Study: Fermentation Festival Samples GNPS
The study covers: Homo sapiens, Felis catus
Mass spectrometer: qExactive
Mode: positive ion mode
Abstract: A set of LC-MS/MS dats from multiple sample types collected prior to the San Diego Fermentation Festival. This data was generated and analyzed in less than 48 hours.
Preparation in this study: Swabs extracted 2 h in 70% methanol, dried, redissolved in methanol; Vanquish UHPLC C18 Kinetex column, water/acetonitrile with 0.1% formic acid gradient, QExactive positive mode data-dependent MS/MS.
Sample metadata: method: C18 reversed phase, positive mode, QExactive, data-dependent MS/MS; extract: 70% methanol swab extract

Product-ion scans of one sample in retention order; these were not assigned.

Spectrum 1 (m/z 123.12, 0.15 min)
101.880: 27
105.034: 698
105.070: 33
123.117: 1000

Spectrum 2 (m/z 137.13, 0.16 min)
109.065: 1000
109.101: 325
119.049: 304
119.086: 210
137.132: 971

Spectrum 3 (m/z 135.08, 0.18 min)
105.045: 14
105.070: 85
107.049: 356
107.086: 1000
109.065: 32
117.070: 25
119.086: 65
120.095: 14
133.028: 21
135.080: 346

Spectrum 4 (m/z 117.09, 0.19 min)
115.054: 647
115.204: 122
117.091: 1000

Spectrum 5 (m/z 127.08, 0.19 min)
109.029: 25
109.065: 165
109.101: 1000

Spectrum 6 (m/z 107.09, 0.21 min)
105.045: 218
105.070: 1000

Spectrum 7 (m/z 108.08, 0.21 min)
106.073: 54
108.081: 1000

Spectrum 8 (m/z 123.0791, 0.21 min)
105.034: 854
108.058: 54
123.080: 1000

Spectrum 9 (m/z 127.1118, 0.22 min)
109.029: 49
109.065: 165
109.101: 1000
127.112: 211

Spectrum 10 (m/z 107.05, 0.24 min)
105.045: 44
105.070: 517
107.050: 1000

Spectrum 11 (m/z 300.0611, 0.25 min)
105.055: 25
198.939: 28
282.051: 60
286.029: 140
300.062: 1000

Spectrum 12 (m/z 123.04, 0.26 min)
105.034: 1000
105.045: 144
105.070: 36

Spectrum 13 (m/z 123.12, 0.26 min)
105.034: 686
105.045: 91
105.070: 32
123.117: 1000

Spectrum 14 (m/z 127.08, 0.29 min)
109.029: 23
109.065: 192
109.101: 1000

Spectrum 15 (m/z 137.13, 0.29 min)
109.065: 1000
109.101: 363
119.049: 250
119.085: 60
137.132: 945

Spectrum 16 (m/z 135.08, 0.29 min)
100.062: 13
105.070: 88
107.049: 345
107.086: 1000
109.065: 49
117.070: 50
119.086: 73
124.952: 16
133.028: 14
135.080: 390

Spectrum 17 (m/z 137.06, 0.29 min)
109.065: 782
109.101: 236
119.049: 269
119.086: 129
137.060: 1000

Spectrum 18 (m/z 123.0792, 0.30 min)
105.034: 788
105.070: 37
123.080: 1000

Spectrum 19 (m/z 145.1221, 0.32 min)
103.076: 595
109.101: 253
115.076: 63
117.070: 235
117.091: 272
127.112: 82
145.122: 1000

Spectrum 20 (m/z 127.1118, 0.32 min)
109.029: 24
109.065: 188
109.101: 1000
127.112: 230

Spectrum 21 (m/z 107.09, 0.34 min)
105.045: 322
105.070: 1000

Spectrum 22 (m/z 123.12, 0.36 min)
105.034: 734
105.045: 117
105.071: 23
123.117: 1000

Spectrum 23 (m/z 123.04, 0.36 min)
105.034: 1000
105.070: 44

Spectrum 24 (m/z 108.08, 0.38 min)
106.073: 61
108.081: 1000

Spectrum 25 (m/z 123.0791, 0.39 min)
105.034: 894
108.877: 34
123.080: 1000

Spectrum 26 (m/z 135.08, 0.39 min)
105.070: 78
107.049: 314
107.086: 1000
109.065: 24
115.054: 12
117.070: 51
119.085: 31
135.080: 356

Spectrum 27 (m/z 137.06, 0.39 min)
109.065: 843
109.101: 299
119.049: 287
119.086: 146
137.060: 1000

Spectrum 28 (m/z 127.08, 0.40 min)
109.029: 51
109.065: 202
109.101: 1000

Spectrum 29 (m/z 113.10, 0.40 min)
113.024: 140
113.035: 43
113.060: 918
113.096: 1000

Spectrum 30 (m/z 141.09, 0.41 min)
113.096: 56
123.081: 328
123.117: 1000
141.091: 484

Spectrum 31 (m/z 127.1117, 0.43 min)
109.029: 30
109.065: 223
109.101: 1000
127.112: 257

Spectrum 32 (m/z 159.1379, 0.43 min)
101.060: 51
103.076: 428
114.055: 56
117.070: 103
117.091: 74
123.117: 53
125.096: 46
131.085: 62
141.127: 47
159.138: 1000

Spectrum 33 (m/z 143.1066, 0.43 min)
107.086: 486
125.060: 293
125.096: 982
128.062: 99
143.107: 1000

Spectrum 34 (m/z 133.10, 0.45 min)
105.070: 1000
115.055: 59
131.086: 66
133.101: 701

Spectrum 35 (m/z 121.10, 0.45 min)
103.054: 371
105.070: 496
119.086: 42
121.101: 1000

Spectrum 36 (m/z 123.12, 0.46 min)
105.034: 753
105.045: 106
123.117: 1000

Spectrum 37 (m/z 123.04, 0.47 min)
100.963: 34
105.034: 1000
105.070: 49
108.057: 36
121.101: 64

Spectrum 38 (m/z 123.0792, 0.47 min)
105.034: 1000
123.080: 950

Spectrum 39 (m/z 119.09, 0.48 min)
103.055: 280
117.070: 1000

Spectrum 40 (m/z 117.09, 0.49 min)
115.054: 1000
117.091: 935

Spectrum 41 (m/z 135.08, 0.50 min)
105.046: 17
105.070: 113
107.049: 302
107.086: 1000
109.065: 34
117.070: 33
119.086: 90
135.080: 381

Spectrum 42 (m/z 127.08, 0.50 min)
109.029: 45
109.065: 204
109.101: 1000

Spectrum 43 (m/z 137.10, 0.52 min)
109.065: 1000
109.101: 408
119.049: 260
119.086: 180

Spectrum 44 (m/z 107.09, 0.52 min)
100.902: 50
105.045: 225
105.070: 1000

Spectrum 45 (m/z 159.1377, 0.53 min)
107.951: 174
112.967: 138
113.964: 56
114.972: 34
117.935: 46
117.946: 40
117.960: 117
125.961: 134
128.951: 1000
135.945: 517
140.961: 33
141.091: 51
146.961: 354
153.956: 216

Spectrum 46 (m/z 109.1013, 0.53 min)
100.957: 33
107.086: 35
109.101: 1000

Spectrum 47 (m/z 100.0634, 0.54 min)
100.040: 9
100.076: 1000
100.112: 143

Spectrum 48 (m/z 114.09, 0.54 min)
102.948: 10
108.958: 128
114.092: 1000

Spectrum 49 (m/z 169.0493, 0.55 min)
105.070: 15
107.086: 15
109.029: 296
109.065: 39
111.008: 60
111.044: 51
123.080: 74
125.060: 39
126.031: 182
133.065: 25
141.054: 1000
151.075: 49
154.026: 69
169.049: 788

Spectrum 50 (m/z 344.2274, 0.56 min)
131.070: 38
133.086: 1000
157.086: 14
175.096: 114
177.112: 178
182.052: 18
226.208: 11
283.175: 44
327.201: 55

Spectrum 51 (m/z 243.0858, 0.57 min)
109.065: 135
123.044: 141
137.060: 181
139.982: 141
140.047: 640
155.070: 1000
165.055: 260
181.049: 731
193.049: 391
195.065: 215
207.065: 326
215.059: 185
219.948: 135
225.075: 155

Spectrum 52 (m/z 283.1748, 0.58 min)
113.964: 21
123.080: 21
133.086: 1000
139.075: 44
165.091: 24
167.070: 21
177.112: 126
205.122: 52
225.110: 53
239.147: 24
247.132: 46
255.031: 63
265.106: 23
265.141: 405

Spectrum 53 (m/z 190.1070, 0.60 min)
109.065: 141
111.044: 108
113.964: 24
115.970: 44
127.075: 189
130.065: 23
137.060: 1000
138.986: 92
155.070: 540
166.981: 272
173.081: 847

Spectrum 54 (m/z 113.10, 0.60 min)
102.033: 7
113.096: 1000

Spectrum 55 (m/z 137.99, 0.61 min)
110.060: 19
110.069: 31
114.971: 1000
116.965: 11
120.044: 51
120.053: 15
137.987: 670

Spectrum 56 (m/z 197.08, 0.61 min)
109.065: 131
109.102: 92
119.086: 76
123.080: 66
125.060: 293
133.101: 103
137.060: 176
137.096: 135
151.039: 1000
151.075: 219
151.112: 115
179.070: 590
179.106: 234
197.079: 490

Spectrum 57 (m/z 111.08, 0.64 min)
111.044: 267
111.081: 1000

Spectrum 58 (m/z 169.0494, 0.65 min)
105.070: 15
107.086: 22
109.029: 281
109.065: 40
111.008: 59
111.044: 48
123.080: 86
125.060: 39
126.031: 173
141.054: 1000
151.039: 12
151.075: 46
154.026: 71
169.049: 773

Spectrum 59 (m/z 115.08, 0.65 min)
109.877: 894
109.959: 1000

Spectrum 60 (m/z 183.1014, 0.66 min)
109.101: 160
113.964: 546
119.086: 208
123.044: 141
123.081: 676
125.060: 995
127.075: 159
137.096: 680
141.091: 151
141.959: 203
147.080: 291
155.107: 342
165.091: 1000
183.101: 765
